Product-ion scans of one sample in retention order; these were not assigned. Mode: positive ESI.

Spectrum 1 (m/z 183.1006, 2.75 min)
87.044|13
95.044|17
113.964|9
119.085|17
123.082|15
131.091|7
157.069|11
159.977|17
166.114|14
167.021|6
176.081|11
177.981|23
183.099|100

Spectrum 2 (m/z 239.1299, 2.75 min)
81.070|27
97.021|29
98.101|24
99.048|19
105.029|19
105.039|19
107.090|28
111.122|22
117.088|36
121.037|20
125.098|30
129.058|26
132.058|17
133.106|15
151.097|23
163.024|17
163.079|100
187.113|28
193.112|23
194.095|19
195.047|22
195.088|20
195.126|17
200.983|16
203.069|19
219.032|26
220.143|26
226.172|15

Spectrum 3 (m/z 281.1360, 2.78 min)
109.058|9
135.040|7
139.035|8
161.132|7
165.088|9
166.083|12
167.033|7
175.150|7
185.144|7
191.180|7
195.128|9
197.014|8
201.112|8
211.086|7
215.004|7
217.144|7
221.050|11
222.199|7
225.111|10
226.184|7
233.090|9
245.225|8
247.136|7
259.060|7
265.095|8
265.141|15
265.253|8
281.134|100

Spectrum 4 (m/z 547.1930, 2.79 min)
209.061|3
233.084|10
321.144|3
323.148|4
337.103|100
338.106|19

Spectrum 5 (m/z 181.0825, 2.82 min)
83.062|59
95.976|37
111.101|36
121.100|36
123.081|37
137.094|35
137.143|20
145.104|39
153.056|21
177.982|73
181.085|100

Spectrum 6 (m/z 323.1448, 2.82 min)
97.067|8
106.049|14
111.115|10
125.057|9
132.026|10
135.119|8
141.093|9
145.057|8
149.136|14
153.059|9
159.131|9
163.067|10
169.068|9
178.161|12
195.138|8
196.142|9
199.203|9
208.199|10
215.013|8
239.121|7
263.163|13
265.204|8
267.337|9
304.176|10
305.119|9
321.080|12
321.157|13
323.149|100

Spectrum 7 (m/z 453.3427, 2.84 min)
112.077|25
134.051|20
167.066|20
181.047|20
181.096|22
209.123|27
209.160|30
226.199|25
231.096|28
233.077|28
234.085|50
241.102|24
249.069|20
249.102|18
251.129|23
267.147|30
283.138|49
325.133|19
340.266|20
347.149|27
373.116|20
383.151|19
391.212|20
420.108|19
435.342|52
451.212|46
451.259|76
453.342|100

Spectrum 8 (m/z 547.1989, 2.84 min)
89.062|4
133.088|11
134.095|4
177.113|11
221.140|9
233.073|14
234.075|4
247.101|3
265.151|6
283.171|3
305.149|4
337.030|6
337.105|100
338.106|22
365.133|4
429.138|4
493.189|4
545.193|15

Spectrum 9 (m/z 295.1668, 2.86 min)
93.069|1
107.054|1
110.073|1
121.041|3
127.118|1
133.097|1
139.025|4
139.050|18
139.087|3
139.117|1
140.052|1
153.091|1
157.129|1
159.089|1
165.146|1
177.007|1
208.077|1
209.122|1
227.106|1
233.132|1
267.054|1
272.021|1
276.036|1
279.131|2
279.163|1
279.213|1
293.144|1
295.165|100

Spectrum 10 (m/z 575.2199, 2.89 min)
108.982|12
149.043|11
183.110|11
184.030|10
193.085|12
195.092|10
227.160|12
233.079|17
235.101|11
261.113|45
267.144|19
276.053|17
287.056|10
295.155|11
301.141|13
332.174|10
336.997|13
337.061|10
337.103|79
338.111|13
365.012|9
365.137|100
366.142|32
367.136|10
411.095|10
412.150|15
459.170|10
572.306|13

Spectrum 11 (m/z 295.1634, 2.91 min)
91.020|4
97.058|5
105.036|5
115.021|4
121.043|4
121.106|4
129.054|5
132.052|5
133.103|4
139.052|15
139.075|4
167.051|4
178.993|4
183.146|5
199.060|7
199.077|4
204.078|4
208.079|4
219.024|8
219.049|6
219.088|4
225.094|4
247.100|5
273.102|4
277.219|4
279.140|5
293.133|11
295.162|100

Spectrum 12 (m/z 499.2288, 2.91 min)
181.051|20
185.116|7
337.103|100
338.109|16
343.094|3

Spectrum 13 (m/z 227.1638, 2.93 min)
93.052|6
93.069|5
95.052|6
97.058|7
99.044|7
99.076|7
103.045|7
105.046|6
106.080|7
109.070|5
109.094|18
119.082|6
121.033|7
123.071|15
125.097|7
126.091|5
127.110|75
133.098|7
149.069|6
151.111|17
155.104|7
167.148|5
169.117|9
191.140|11
209.154|100
210.161|16
211.089|6
227.161|69

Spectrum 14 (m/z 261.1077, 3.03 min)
119.089|4
125.092|4
128.038|2
135.081|3
139.014|2
139.045|4
160.076|3
160.974|4
179.106|2
185.129|3
189.040|2
197.122|7
207.112|3
215.031|1
215.133|3
227.128|9
231.112|2
232.100|3
234.020|5
234.218|3
237.794|3
238.804|4
243.135|4
243.909|3
244.114|3
245.115|2
245.136|5
261.109|100

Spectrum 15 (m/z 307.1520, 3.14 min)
99.020|2
123.050|2
130.051|1
144.108|2
174.097|2
184.062|2
198.198|2
209.132|2
221.077|2
229.037|2
245.108|3
247.150|2
249.108|2
249.160|2
260.005|1
260.219|2
273.156|3
277.110|2
281.095|1
283.030|2
285.057|1
287.068|2
305.069|3
305.110|2
305.138|4
305.166|1
305.250|3
307.152|100

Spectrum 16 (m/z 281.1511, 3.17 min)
91.033|21
97.099|23
105.036|16
107.050|100
109.106|14
111.083|28
113.058|30
125.062|17
133.069|23
147.054|14
155.115|20
159.119|14
161.098|40
178.071|19
187.113|71
188.123|14
193.110|16
197.114|19
219.022|19
219.174|19
243.176|14
245.155|14
247.221|30
263.234|15
265.187|21
265.266|23
279.151|22
281.150|96

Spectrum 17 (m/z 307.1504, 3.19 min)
99.085|3
164.058|4
165.125|4
169.124|5
170.993|2
173.095|3
195.086|3
209.004|2
212.984|2
218.078|3
221.071|3
229.162|2
245.144|2
259.017|3
261.028|3
271.173|3
273.173|2
278.082|3
283.022|3
284.728|3
288.066|4
288.115|3
289.152|6
291.136|16
305.100|7
305.137|6
305.216|4
307.154|100

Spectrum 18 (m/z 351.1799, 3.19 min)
93.058|10
105.037|6
130.055|10
155.107|8
161.068|8
163.072|5
177.066|6
181.122|7
184.104|6
185.123|10
223.128|5
226.135|9
229.082|7
235.082|9
249.989|7
269.172|6
275.072|7
288.196|6
304.191|7
305.027|6
305.207|7
331.088|5
333.211|8
333.313|7
349.158|12
349.196|5
349.278|7
351.180|100

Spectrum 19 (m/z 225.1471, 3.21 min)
93.074|37
97.063|44
105.065|36
113.084|23
121.094|41
127.118|20
138.101|16
145.101|24
149.100|45
163.117|40
165.088|55
169.111|29
169.974|41
173.132|31
181.128|25
189.116|19
191.101|34
207.113|49
207.138|22
207.157|31
209.059|32
209.146|100
210.120|31

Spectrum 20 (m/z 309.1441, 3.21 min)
107.054|16
125.060|12
127.067|12
135.118|22
145.050|10
149.059|10
159.102|14
164.986|13
181.054|10
181.129|10
185.075|13
197.040|17
203.099|17
209.120|19
212.996|12
233.084|16
244.963|13
254.155|15
257.200|11
266.105|11
275.147|14
283.018|12
290.047|15
290.117|13
291.075|12
291.138|31
293.133|11
307.155|100

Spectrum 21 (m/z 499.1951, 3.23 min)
97.012|2
145.065|1
145.086|2
169.012|2
183.081|2
185.106|2
186.049|2
211.177|2
220.100|2
235.088|2
243.068|1
251.068|2
254.128|2
261.105|3
262.115|1
279.125|3
292.161|2
321.209|2
335.145|2
337.104|28
338.106|4
365.128|1
412.134|2
466.209|1
483.321|2
489.086|2
497.175|2
499.195|100

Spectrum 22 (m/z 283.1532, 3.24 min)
105.032|8
122.093|4
125.108|5
145.115|6
151.152|5
153.086|6
159.119|5
161.096|7
167.081|5
179.000|5
181.192|5
186.971|5
204.111|5
223.168|4
239.066|5
241.017|6
247.116|5
247.248|12
253.090|4
264.159|4
265.125|4
265.151|5
265.181|9
265.262|13
266.145|12
281.145|4
281.169|8
283.149|100

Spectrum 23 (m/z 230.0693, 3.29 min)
101.997|4
105.032|100
106.038|19
118.976|6
145.018|18
149.062|34
150.063|41
160.945|4
160.988|20
162.993|4
163.026|11
173.101|5
179.004|38
181.051|7
197.012|32
199.003|5
200.992|5
207.046|12
207.060|12
211.069|8
211.096|4
212.100|32
213.110|5
214.965|7
215.020|68
216.030|10
225.069|15
230.069|85

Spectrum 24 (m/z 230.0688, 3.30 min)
77.039|15
105.012|15
105.034|96
105.993|9
106.033|12
109.108|11
123.075|13
145.028|14
149.057|9
150.024|15
150.056|12
151.068|8
163.032|12
173.120|8
179.002|25
181.022|11
182.998|7
184.131|10
196.921|10
197.011|43
207.024|8
207.054|25
208.046|9
211.102|18
212.111|24
215.022|56
225.058|16
230.070|100

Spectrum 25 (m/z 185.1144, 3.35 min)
99.086|4
105.031|5
114.952|6
117.982|4
125.095|5
139.105|4
143.097|3
145.092|4
159.042|4
163.117|4
167.086|5
167.104|5
169.092|3
181.095|4
185.114|100

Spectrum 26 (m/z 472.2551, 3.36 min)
89.062|10
147.051|8
161.099|6
182.019|6
191.064|8
213.113|9
221.167|6
233.022|7
233.080|80
233.122|6
234.059|6
234.077|6
243.035|8
247.060|6
261.070|13
261.109|100
262.079|8
262.109|17
263.021|6
263.091|6
263.135|13
265.141|30
269.100|7
271.094|7
271.134|7
274.103|6
382.112|9
461.263|6

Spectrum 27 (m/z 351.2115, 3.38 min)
105.038|3
149.062|6
183.103|3
185.116|3
192.051|3
192.136|4
203.074|3
220.058|3
229.045|3
233.076|3
233.111|4
236.094|3
239.138|4
249.161|4
267.059|4
289.116|4
303.129|3
306.113|3
317.124|3
330.126|3
331.112|3
333.209|7
335.208|4
339.995|3
349.097|5
349.142|8
349.190|5
351.211|100

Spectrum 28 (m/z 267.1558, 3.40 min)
135.124|8
157.109|7
165.130|5
179.103|6
183.104|6
185.111|5
187.150|5
189.129|5
197.014|7
203.109|9
204.145|7
205.126|5
209.114|7
215.019|14
221.068|5
222.165|6
230.124|6
231.118|5
233.018|6
247.244|5
249.147|18
250.091|9
251.129|6
251.196|7
263.049|7
265.101|4
265.148|9
267.156|100

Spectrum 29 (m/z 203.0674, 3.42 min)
99.083|9
105.014|15
105.035|17
117.063|10
123.083|13
152.045|13
157.131|10
163.029|10
178.122|11
178.969|3
178.987|7
181.085|8
184.126|9
203.065|100

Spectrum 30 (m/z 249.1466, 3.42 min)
99.079|4
129.054|14
149.061|6
172.167|6
176.129|6
189.115|4
193.013|10
201.002|5
209.079|6
213.110|6
215.017|6
217.095|3
230.153|3
233.155|5
249.145|100

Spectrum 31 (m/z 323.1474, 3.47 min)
105.027|3
105.071|4
107.025|2
111.076|3
112.091|2
165.098|3
169.120|3
183.108|4
189.047|2
222.080|2
223.130|3
224.140|2
232.170|2
237.062|2
238.083|3
247.142|3
250.028|2
263.239|3
267.051|3
269.134|3
270.179|2
275.163|3
288.183|2
289.182|3
291.167|2
307.186|3
321.176|3
323.145|100

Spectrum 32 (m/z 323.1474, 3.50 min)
95.057|14
105.032|27
175.050|22
179.114|15
181.046|32
181.093|18
197.071|24
205.192|19
212.989|22
215.091|14
227.140|16
257.134|16
261.108|12
262.098|17
264.078|17
265.051|21
265.068|17
265.251|15
274.961|12
277.098|26
281.073|18
285.203|15
300.112|13
306.212|15
307.103|13
321.128|31
321.174|63
323.150|100

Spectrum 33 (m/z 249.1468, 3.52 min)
105.031|62
119.077|45
123.075|39
159.123|39
166.048|66
181.090|21
189.006|57
190.164|49
215.007|53
231.104|69
232.128|64
241.121|100

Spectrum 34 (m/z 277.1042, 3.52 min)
105.027|89
126.105|32
161.966|100
163.114|85
173.119|33
181.061|79
185.127|74
195.146|41
197.077|80
198.013|41
203.062|97
220.786|27
221.137|27
227.058|59
235.078|64
235.127|70
241.155|53
248.125|70
256.103|76
259.090|52
261.182|74
267.056|70
269.116|70
274.897|45

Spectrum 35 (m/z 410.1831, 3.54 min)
89.063|11
109.060|11
111.072|13
137.058|11
147.818|10
162.065|11
164.967|11
179.063|11
181.082|10
185.111|20
192.054|12
193.078|11
207.992|13
249.141|19
250.147|23
261.099|16
268.086|14
274.132|9
277.093|11
295.063|9
296.026|11
316.150|11
319.125|10
373.237|13
375.135|9
408.103|9
408.205|12
410.184|100

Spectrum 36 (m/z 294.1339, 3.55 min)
93.076|57
99.047|64
100.988|41
123.086|52
136.079|37
155.097|47
177.108|45
195.112|37
195.144|36
197.135|42
201.046|53
211.066|54
211.105|76
212.071|46
215.015|59
224.073|41
249.045|50
249.144|42
250.122|45
251.208|64
263.085|46
267.041|52
275.050|48
275.162|77
277.117|48
277.171|100
285.062|60
288.117|47

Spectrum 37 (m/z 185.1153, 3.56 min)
85.070|5
91.049|6
97.997|4
121.093|4
139.107|6
150.076|6
157.105|6
161.985|2
163.113|16
167.089|5
167.106|8
167.138|5
168.096|3
169.108|9
169.135|1
185.114|100

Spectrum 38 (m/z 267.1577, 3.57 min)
118.083|4
127.116|4
142.950|3
147.108|5
151.072|4
155.051|5
167.118|5
169.048|4
180.106|5
181.061|5
183.101|4
191.053|4
197.013|3
209.101|4
209.126|4
224.037|3
231.173|3
241.232|5
247.238|4
249.124|6
249.148|6
250.194|8
251.075|4
251.196|3
259.109|4
265.105|4
265.142|3
267.155|100

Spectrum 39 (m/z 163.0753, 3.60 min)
83.087|2
89.057|7
105.033|35
107.065|19
127.090|7
134.064|7
163.078|100

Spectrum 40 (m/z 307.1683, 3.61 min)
106.985|27
131.009|31
131.053|58
149.080|27
159.081|25
167.114|56
169.090|41
180.106|24
187.113|46
188.077|37
188.111|64
189.040|28
197.016|42
213.120|42
214.102|33
236.078|37
237.154|26
239.002|26
247.104|39
249.152|50
251.061|39
273.185|42
284.025|30
289.189|32
291.199|74
305.023|33
305.137|100
305.181|76

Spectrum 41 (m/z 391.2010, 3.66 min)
123.064|7
149.026|8
159.088|7
181.092|9
182.083|7
184.005|9
192.077|7
194.061|10
195.116|8
199.107|7
227.144|7
233.068|8
238.993|9
248.139|7
251.035|8
252.115|7
253.022|8
281.071|8
292.138|7
327.244|9
334.153|8
345.131|9
373.206|18
375.242|7
376.116|9
389.113|7
389.177|16
389.252|100

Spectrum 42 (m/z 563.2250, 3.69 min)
249.106|20
249.150|7
250.109|3
251.082|3
337.104|100
338.115|26
351.215|3
365.144|7
366.146|3

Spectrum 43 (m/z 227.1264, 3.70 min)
93.073|48
97.068|49
99.043|50
105.038|40
109.081|21
111.043|31
120.092|20
121.061|26
122.077|33
127.077|33
127.108|20
135.121|34
149.065|56
149.136|40
150.065|32
155.072|28
163.105|100
164.108|32
167.070|26
167.128|34
168.080|26
171.102|31
181.108|21
184.944|22
191.150|32
209.110|45
209.152|64
211.084|47

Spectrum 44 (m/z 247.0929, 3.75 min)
124.084|25
161.105|13
180.157|9
193.120|10
213.112|12
225.078|3
233.059|11
247.090|100

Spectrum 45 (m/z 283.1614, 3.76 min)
97.060|48
105.031|87
121.100|38
125.130|44
129.094|41
134.089|43
139.121|48
143.107|55
149.123|43
150.039|36
165.126|55
181.144|48
182.123|38
191.175|46
223.065|35
229.156|34
237.176|34
245.087|34
246.172|41
247.105|38
249.151|36
265.187|59
265.241|100
266.139|46
266.250|34
267.042|35
281.177|56
281.231|55

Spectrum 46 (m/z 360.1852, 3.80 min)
93.074|16
105.034|37
106.038|14
152.063|15
162.996|21
163.074|100
164.049|24
179.071|29
181.081|17
185.115|13
187.111|13
194.068|15
221.112|20
226.055|14
226.110|14
228.093|16
233.031|15
234.097|22
245.161|14
253.044|15
267.055|29
297.090|14
309.100|18
319.049|14
321.159|13
329.071|13
329.106|21
333.130|13

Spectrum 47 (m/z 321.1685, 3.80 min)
95.089|5
123.046|3
135.078|8
139.042|3
141.063|8
145.089|4
165.136|4
176.086|7
179.168|5
183.101|5
203.026|7
203.067|6
211.143|5
245.038|7
247.099|7
249.164|5
260.098|3
261.113|4
265.105|4
282.061|4
285.161|5
305.143|4
305.197|4
312.114|8
319.099|9
319.148|12
319.186|6
321.169|100

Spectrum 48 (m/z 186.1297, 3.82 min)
105.068|32
118.085|29
125.056|31
143.997|60
146.959|47
161.969|48
163.044|28
163.071|17
163.114|100
167.103|23
169.116|28
183.135|27
186.126|87

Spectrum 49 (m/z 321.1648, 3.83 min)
95.082|20
99.051|18
105.035|16
113.056|11
145.092|18
154.066|23
189.096|11
198.000|11
203.082|23
213.110|11
219.156|14
249.148|12
255.013|13
258.136|10
259.120|10
260.198|12
262.105|15
285.182|12
289.107|14
301.127|10
303.111|16
305.132|24
305.190|18
319.085|12
319.149|61
319.186|31
319.217|11
321.166|100

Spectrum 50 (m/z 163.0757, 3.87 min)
101.086|13
105.035|28
107.076|18
117.069|13
131.978|8
163.078|100

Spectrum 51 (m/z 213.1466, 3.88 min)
86.098|12
93.052|16
96.086|22
105.031|4
107.022|6
113.102|9
114.062|11
149.061|21
150.059|29
162.012|4
176.152|35
178.168|15
179.142|13
191.051|12
191.090|16
194.094|12
195.063|9
195.102|13
197.014|9
197.145|11
213.146|100

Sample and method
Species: Homo sapiens
Mass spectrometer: maXis
Preparation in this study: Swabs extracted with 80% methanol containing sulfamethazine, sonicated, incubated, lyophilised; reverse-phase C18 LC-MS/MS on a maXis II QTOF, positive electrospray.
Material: skin swab
Clinical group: deceased
Extract: 80% methanol
Treatment: decomposition of donor body outdoors
Method: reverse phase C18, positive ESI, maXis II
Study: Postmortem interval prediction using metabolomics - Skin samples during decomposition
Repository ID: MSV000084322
